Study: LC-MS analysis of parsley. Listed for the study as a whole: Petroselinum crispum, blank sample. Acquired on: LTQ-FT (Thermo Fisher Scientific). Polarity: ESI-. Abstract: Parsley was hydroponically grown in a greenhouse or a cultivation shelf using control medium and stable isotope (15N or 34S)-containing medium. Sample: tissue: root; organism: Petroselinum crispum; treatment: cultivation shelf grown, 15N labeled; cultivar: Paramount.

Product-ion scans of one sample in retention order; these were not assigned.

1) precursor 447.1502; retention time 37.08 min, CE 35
ms2 <- data.frame(mass_to_charge = c(401.2043),
  abundance = c(1.00))

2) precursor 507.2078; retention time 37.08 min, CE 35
ms2 <- data.frame(mass_to_charge = c(461.2613),
  abundance = c(1.00))

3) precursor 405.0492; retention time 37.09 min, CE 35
ms2 <- data.frame(mass_to_charge = c(241.0094),
  abundance = c(1.00))

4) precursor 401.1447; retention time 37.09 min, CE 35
ms2 <- data.frame(mass_to_charge = c(161.0101, 233.1498, 269.1290, 293.1014),
  abundance = c(0.24, 0.07, 1.00, 0.06))

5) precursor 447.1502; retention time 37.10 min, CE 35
ms2 <- data.frame(mass_to_charge = c(401.4537, 402.2570),
  abundance = c(0.28, 1.00))

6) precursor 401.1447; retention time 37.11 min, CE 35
ms2 <- data.frame(mass_to_charge = c(161.0403, 233.1109, 269.1786, 293.1970),
  abundance = c(0.20, 0.09, 1.00, 0.08))

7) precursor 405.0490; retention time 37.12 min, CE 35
ms2 <- data.frame(mass_to_charge = c(241.0232),
  abundance = c(1.00))

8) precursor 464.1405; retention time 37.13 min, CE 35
ms2 <- data.frame(mass_to_charge = c(144.9406, 148.9008, 160.9893, 173.1754, 191.1422, 196.9768, 220.8705, 233.0266, 241.0668, 243.2203, 259.2556, 293.1096, 293.9567, 295.2144, 297.3321, 309.3091, 331.1328, 383.3633, 384.4249, 417.0940, 418.1331, 419.2387, 420.3020, 426.9775, 435.2287, 445.2135, 446.1755),
  abundance = c(0.11, 0.05, 0.07, 0.04, 0.10, 0.04, 0.05, 0.06, 0.05, 0.04, 0.12, 0.07, 0.16, 0.08, 0.05, 0.06, 0.04, 0.08, 0.05, 0.28, 0.13, 0.49, 0.05, 0.18, 0.16, 1.00, 0.22))

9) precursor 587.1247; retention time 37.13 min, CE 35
ms2 <- data.frame(mass_to_charge = c(543.2482),
  abundance = c(1.00))

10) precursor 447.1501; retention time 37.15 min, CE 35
ms2 <- data.frame(mass_to_charge = c(401.3470, 402.3295),
  abundance = c(0.10, 1.00))

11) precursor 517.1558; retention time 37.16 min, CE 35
ms2 <- data.frame(mass_to_charge = c(341.2019, 359.2795, 401.3444, 455.3629, 473.3524, 499.4398),
  abundance = c(1.00, 0.08, 0.07, 0.06, 0.54, 0.13))

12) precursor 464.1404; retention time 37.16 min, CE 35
ms2 <- data.frame(mass_to_charge = c(144.9712, 187.1900, 212.1382, 256.8976, 268.0806, 272.9480, 275.7255, 284.1017, 285.1109, 290.8756, 292.9247, 294.7872, 299.1056, 303.1870, 312.0092, 325.0730, 331.2329, 332.2622, 347.3766, 375.3270, 393.1037, 401.1701, 402.3909, 406.1573, 417.3685, 418.2850, 419.2768, 420.1627, 428.4167, 429.9378, 431.3441, 434.3530, 445.2807, 446.1649),
  abundance = c(0.29, 0.08, 0.05, 0.09, 0.09, 0.14, 0.09, 0.06, 0.08, 0.04, 0.13, 0.26, 0.13, 0.06, 0.08, 0.16, 0.13, 0.08, 0.04, 0.23, 0.05, 0.16, 0.10, 0.08, 0.83, 0.41, 0.65, 0.49, 0.36, 0.05, 0.17, 0.09, 1.00, 0.19))

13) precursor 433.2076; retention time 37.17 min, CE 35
ms2 <- data.frame(mass_to_charge = c(143.0757, 159.0266, 163.1256, 178.8701, 180.8822, 191.0854, 203.1126, 217.1605, 237.1375, 241.1855, 247.2073, 249.2812, 250.0204, 251.2182, 253.1157, 255.2296, 256.1884, 257.1860, 261.2400, 271.3018, 277.3063, 301.0741, 327.1361, 347.1713, 353.2807, 357.3957, 361.1856, 371.2963, 376.7872, 385.2868, 387.1901, 389.2264, 397.6504, 413.1107, 415.3560),
  abundance = c(0.15, 0.08, 0.06, 1.00, 0.06, 0.10, 0.23, 0.04, 0.16, 0.10, 0.08, 0.13, 0.15, 0.16, 0.20, 0.23, 0.12, 0.24, 0.11, 0.58, 0.09, 0.44, 0.21, 0.13, 0.10, 0.18, 0.15, 0.07, 0.16, 0.04, 0.80, 0.33, 0.34, 0.09, 0.90))

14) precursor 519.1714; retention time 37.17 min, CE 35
ms2 <- data.frame(mass_to_charge = c(343.2404, 344.2136, 458.2982, 475.3073, 476.2786, 501.3135, 502.3013),
  abundance = c(0.96, 1.00, 0.09, 0.10, 0.11, 0.05, 0.18))

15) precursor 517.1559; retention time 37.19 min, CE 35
ms2 <- data.frame(mass_to_charge = c(174.9315, 341.1531, 359.2739, 401.1980, 455.2800, 473.3173, 499.3465),
  abundance = c(0.05, 1.00, 0.12, 0.10, 0.08, 0.68, 0.13))

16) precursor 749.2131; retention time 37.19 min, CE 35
ms2 <- data.frame(mass_to_charge = c(381.1727, 705.3435),
  abundance = c(0.05, 1.00))

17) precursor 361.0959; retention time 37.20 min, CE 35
ms2 <- data.frame(mass_to_charge = c(237.1928, 281.2404, 317.1827, 343.2198),
  abundance = c(0.27, 1.00, 0.10, 0.05))

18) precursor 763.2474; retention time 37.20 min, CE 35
ms2 <- data.frame(mass_to_charge = c(361.1879, 563.3204, 588.0258, 625.4813, 659.1887, 679.2172, 699.8832, 700.6396, 702.3558, 718.4909, 719.4289, 745.2963),
  abundance = c(1.00, 0.05, 0.11, 0.06, 0.06, 0.10, 0.05, 0.09, 0.05, 0.07, 0.25, 0.32))

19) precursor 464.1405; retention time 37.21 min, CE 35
ms2 <- data.frame(mass_to_charge = c(145.1281, 148.9989, 161.0272, 234.1655, 241.3003, 269.2707, 275.3011, 294.8679, 300.1822, 301.2726, 311.1111, 331.2281, 344.1842, 345.0640, 347.1414, 363.9542, 373.2311, 375.4026, 376.1915, 382.9672, 385.0563, 391.3892, 400.1054, 401.2370, 416.2359, 417.3794, 418.7611, 419.4190, 420.3188, 421.3286, 428.4549, 430.1349, 433.4882, 445.3132, 446.2764, 447.0725),
  abundance = c(0.14, 0.11, 0.30, 0.11, 0.08, 0.12, 0.13, 0.40, 0.16, 0.11, 0.07, 0.66, 0.07, 0.13, 0.14, 0.29, 0.11, 0.14, 0.21, 0.14, 0.10, 0.09, 0.06, 0.10, 0.18, 0.99, 0.26, 0.82, 0.11, 0.07, 0.07, 0.27, 0.16, 1.00, 0.32, 0.07))

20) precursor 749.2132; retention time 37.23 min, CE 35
ms2 <- data.frame(mass_to_charge = c(381.2328, 705.3356),
  abundance = c(0.06, 1.00))

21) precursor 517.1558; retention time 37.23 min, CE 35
ms2 <- data.frame(mass_to_charge = c(341.2150, 359.2664, 401.2698, 455.3100, 473.2607, 499.3110),
  abundance = c(1.00, 0.09, 0.04, 0.05, 0.51, 0.11))

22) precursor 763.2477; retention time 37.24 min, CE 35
ms2 <- data.frame(mass_to_charge = c(361.2625, 433.4941, 587.1155, 719.3629, 725.2554, 744.7463, 745.6741),
  abundance = c(1.00, 0.06, 0.06, 0.05, 0.04, 0.06, 0.11))

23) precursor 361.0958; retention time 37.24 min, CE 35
ms2 <- data.frame(mass_to_charge = c(237.1519, 281.2166, 317.2559),
  abundance = c(0.25, 1.00, 0.10))

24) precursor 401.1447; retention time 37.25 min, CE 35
ms2 <- data.frame(mass_to_charge = c(161.0248, 161.9062, 233.2440, 269.0816, 270.1177, 293.1086, 294.2040),
  abundance = c(0.22, 0.11, 0.08, 0.57, 1.00, 0.05, 0.08))

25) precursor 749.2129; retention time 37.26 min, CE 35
ms2 <- data.frame(mass_to_charge = c(381.1652, 705.2498),
  abundance = c(0.05, 1.00))

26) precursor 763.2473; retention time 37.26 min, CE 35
ms2 <- data.frame(mass_to_charge = c(361.1470, 433.3571, 745.3927),
  abundance = c(1.00, 0.04, 0.12))

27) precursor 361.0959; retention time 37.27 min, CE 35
ms2 <- data.frame(mass_to_charge = c(237.2410, 281.2677, 317.2645, 343.2079),
  abundance = c(0.23, 1.00, 0.11, 0.04))

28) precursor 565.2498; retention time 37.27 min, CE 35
ms2 <- data.frame(mass_to_charge = c(389.3418, 503.3649, 519.2973, 521.1937, 547.2551),
  abundance = c(0.28, 0.06, 1.00, 0.05, 0.07))

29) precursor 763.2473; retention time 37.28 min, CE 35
ms2 <- data.frame(mass_to_charge = c(276.3324, 302.1684, 303.8171, 307.9240, 314.1630, 317.1705, 361.0500, 362.3154, 434.2785, 521.0189, 576.3148, 587.9751, 593.0532, 600.5003, 611.3190, 647.0716, 662.6207, 676.0956, 684.2415, 701.2853, 702.6174, 708.3734, 717.9308, 720.1476, 726.2904, 728.4857, 744.5032, 745.2982, 746.3774),
  abundance = c(0.06, 0.07, 0.14, 0.06, 0.23, 0.12, 0.79, 1.00, 0.31, 0.05, 0.05, 0.17, 0.25, 0.10, 0.12, 0.22, 0.23, 0.10, 0.07, 0.06, 0.10, 0.08, 0.11, 0.09, 0.10, 0.14, 0.08, 0.59, 0.23))

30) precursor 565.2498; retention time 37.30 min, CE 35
ms2 <- data.frame(mass_to_charge = c(389.3152, 403.2119, 433.2676, 503.3564, 519.3000, 547.3130),
  abundance = c(0.34, 0.07, 0.04, 0.05, 1.00, 0.05))
